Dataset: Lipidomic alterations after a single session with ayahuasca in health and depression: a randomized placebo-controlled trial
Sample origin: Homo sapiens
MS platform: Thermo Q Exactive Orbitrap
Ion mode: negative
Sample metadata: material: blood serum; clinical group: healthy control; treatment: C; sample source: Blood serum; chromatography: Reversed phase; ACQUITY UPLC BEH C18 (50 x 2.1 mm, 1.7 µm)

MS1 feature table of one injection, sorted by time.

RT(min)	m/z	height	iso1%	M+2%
11.41	287.0447	2.8e5	-	-
11.41	125.0431	2.8e5	-	-
11.41	459.2239	2.4e5	-	-
11.41	432.9505	2.2e5	-	-
11.42	285.0263	2.4e5	-	-
11.42	396.1463	2.2e5	-	-
11.42	257.1760	2.0e5	-	-
11.42	178.9783	1.9e5	-	-
11.42	491.2484	1.8e5	-	-
11.43	885.9003	2.9e5	-	-
11.43	465.9865	2.3e5	-	-
11.45	358.9618	3.1e5	-	-
11.45	224.0232	2.5e5	-	-
11.45	377.2182	2.3e5	-	-
11.45	182.9886	2.1e5	-	-
11.45	424.3876	2.1e5	-	-
11.45	320.1099	1.9e5	-	-
11.46	353.3062	2.0e5	-	-
11.46	271.1554	2.0e5	-	-
11.46	211.0977	1.9e5	-	-
11.46	217.0885	1.8e5	-	-
11.47	476.9835	2.6e5	-	-
11.47	355.2125	2.2e5	-	-
11.47	431.2651	2.1e5	-	-
11.47	347.2079	1.7e5	-	-
11.48	519.1492	2.6e5	-	-
11.48	484.3128	2.6e5	-	-
11.48	351.2519	2.2e5	-	-
11.48	195.1027	2.0e5	-	-
11.48	619.2989	2.0e5	-	-
11.48	382.3409	1.9e5	-	-
11.48	281.1743	1.9e5	-	-
11.48	214.1086	1.7e5	-	-
11.49	447.2234	3.6e5	-	-
11.49	927.9470	2.8e5	-	-
11.50	703.7335	4.5e5	67	-
11.50	445.2076	2.8e5	-	-
11.50	383.3169	2.6e5	-	-
11.50	848.6541	2.5e5	-	-
11.50	145.0869	1.8e5	-	-
11.50	591.6089	1.7e5	-	-
11.52	467.2057	2.7e5	-	-
11.53	188.0353	3.1e5	-	-
11.53	276.9587	3.1e5	-	-
11.53	198.9755	2.3e5	-	-
11.53	319.1399	2.1e5	-	-
11.53	140.9723	1.8e5	-	-
11.54	369.1916	1.7e5	-	-
11.55	451.2108	3.2e5	-	-
11.55	173.0042	3.1e5	-	-
11.55	197.0819	3.0e5	-	-
11.55	407.2828	2.4e5	-	-
11.55	343.1397	2.3e5	-	-
11.55	515.3219	2.2e5	-	-
11.55	371.2803	2.1e5	-	-
11.55	355.0106	1.9e5	-	-
11.55	509.2524	1.9e5	-	-
11.57	283.1182	2.9e5	-	-
11.57	520.9703	2.6e5	-	-
11.57	441.0180	1.7e5	-	-
11.58	745.7802	4.1e5	-	-
11.58	847.6519	3.2e5	-	-
11.58	143.0349	2.9e5	-	-
11.58	577.5922	2.6e5	-	-
11.58	341.3059	1.9e5	-	-
11.59	257.2395	2.7e5	-	-
11.59	253.1073	2.1e5	-	-
11.59	216.9888	1.8e5	-	-
11.60	409.3321	2.5e5	-	-
11.60	193.9618	2.2e5	-	-
11.61	759.7963	3.7e5	50	-
11.61	394.2703	2.3e5	-	-
11.61	377.1819	2.2e5	-	-
11.61	391.2337	2.2e5	-	-
11.61	411.1791	2.2e5	-	-
11.61	335.1265	2.0e5	-	-
11.61	341.2229	1.9e5	-	-
11.61	369.2646	1.9e5	-	-
11.61	339.1578	1.9e5	-	-
11.61	299.1130	1.8e5	-	-
11.63	429.2128	3.8e5	-	-
11.63	670.5736	2.9e5	-	-
11.63	1089.8278	2.3e5	-	-
11.63	159.1026	2.2e5	-	-
11.63	317.1243	2.2e5	-	-
11.63	689.5567	2.1e5	-	-
11.63	687.3626	1.9e5	-	-
11.63	282.2518	1.8e5	-	-
11.64	369.1280	3.3e5	-	-
11.64	357.2283	2.7e5	-	-
11.64	208.0155	2.5e5	-	-
11.64	395.3528	2.3e5	-	-
11.64	591.6085	1.9e5	-	-
11.64	214.1894	1.8e5	-	-
11.64	431.1920	1.8e5	-	-
11.64	243.1964	1.7e5	-	-
11.65	231.1236	2.0e5	-	-
11.65	427.3064	1.9e5	-	-
11.66	605.6241	2.3e5	-	-
11.66	1164.8958	2.2e5	-	-
11.67	787.8267	2.8e5	-	-
11.67	397.1620	2.1e5	-	-
11.67	437.0267	1.9e5	-	-
11.67	264.1602	1.8e5	-	-
11.68	341.1603	3.0e5	-	-
11.68	343.2487	2.5e5	-	-
11.68	377.2181	2.3e5	-	-
11.68	311.1499	2.3e5	-	-
11.68	421.2442	1.8e5	-	-
11.70	311.2227	3.4e5	-	-
11.70	509.3540	3.0e5	-	-
11.70	517.2645	1.9e5	-	-
11.71	387.1662	3.1e5	-	-
11.71	233.1029	2.2e5	-	-
11.71	619.2988	1.8e5	-	-
11.71	245.1758	1.7e5	-	-
11.72	443.0456	2.4e5	-	-
11.72	329.1970	1.8e5	-	-
11.73	315.2540	2.6e5	-	-
11.73	159.9755	2.6e5	-	-
11.73	297.1704	2.5e5	-	-
11.73	187.0098	2.4e5	-	-
11.73	108.9965	2.2e5	-	-
11.73	287.0446	2.2e5	-	-
11.73	438.1980	2.1e5	-	-
11.73	533.2957	2.0e5	-	-
11.74	489.2705	3.9e5	-	-
11.74	313.1294	3.8e5	-	-
11.74	187.1339	3.7e5	-	-
11.74	173.0818	3.6e5	-	-
11.74	206.9945	3.6e5	-	-
11.74	313.1748	3.3e5	-	-
11.76	257.2123	3.8e5	-	-
11.76	459.3270	3.5e5	-	-
11.76	297.1345	3.2e5	-	-
11.76	341.2228	2.8e5	-	-
11.76	485.3089	2.8e5	-	-
11.76	150.0018	2.3e5	-	-
11.76	127.0400	2.3e5	-	-
11.76	829.8741	2.0e5	-	-
11.77	213.1133	3.7e5	-	-
11.77	515.3224	2.5e5	-	-
11.77	515.2845	2.1e5	-	-
11.78	453.3949	3.9e5	-	-
11.78	285.1708	3.8e5	-	-
11.78	283.1182	3.5e5	-	-
11.78	144.1109	2.4e5	-	-
11.78	383.2438	2.0e5	-	-
11.79	353.3061	3.2e5	-	-
11.79	494.2241	3.2e5	-	-
11.79	255.0877	2.8e5	-	-
11.79	379.1976	2.8e5	-	-
11.79	501.3070	2.8e5	-	-
11.79	616.3249	2.2e5	-	-
11.79	511.3304	2.0e5	-	-
11.80	778.5869	3.1e5	-	-
11.80	423.4207	2.6e5	-	-
11.80	413.2544	2.6e5	-	-
11.80	483.1733	2.4e5	-	-
11.80	436.1822	2.3e5	-	-
11.80	492.2457	2.1e5	-	-
11.80	221.1545	1.9e5	-	-
11.82	359.2075	4.7e5	-	-
11.82	227.0925	4.3e5	-	-
11.82	329.2332	4.1e5	-	-
11.82	309.2049	3.7e5	-	-
11.82	457.2448	3.7e5	-	-
11.82	385.1874	3.6e5	-	-
11.82	661.5481	3.1e5	-	-
11.82	445.2078	2.9e5	-	-
11.82	214.1894	2.7e5	-	-
11.82	447.2710	2.7e5	-	-
11.82	385.2961	2.1e5	-	-
11.82	197.9631	2.0e5	-	-
11.82	455.2646	1.9e5	-	-
11.83	281.1744	3.2e5	-	-
11.83	431.2648	3.0e5	-	-
11.83	401.2543	2.8e5	-	-
11.83	410.1626	2.7e5	-	-
11.83	475.2906	2.6e5	-	-
11.83	313.2748	2.5e5	-	-
11.83	450.1983	2.5e5	-	-
11.83	187.0612	2.4e5	-	-
11.83	381.1685	2.3e5	-	-
11.83	432.9506	2.3e5	-	-
11.83	203.0925	2.2e5	-	-
11.83	461.3120	2.1e5	-	-
11.83	325.1650	2.1e5	-	-
11.83	297.2071	2.0e5	-	-
11.83	406.2713	2.0e5	-	-
11.83	369.1682	2.0e5	-	-
11.83	408.1511	1.7e5	-	-
11.84	269.1760	4.0e5	-	-
11.84	433.2442	4.0e5	-	-
11.84	227.0536	2.9e5	-	-
11.84	459.2236	2.8e5	-	-
11.84	471.2596	2.8e5	-	-
11.84	491.2483	2.6e5	-	-
11.84	213.0768	2.4e5	-	-
11.84	427.2337	2.3e5	-	-
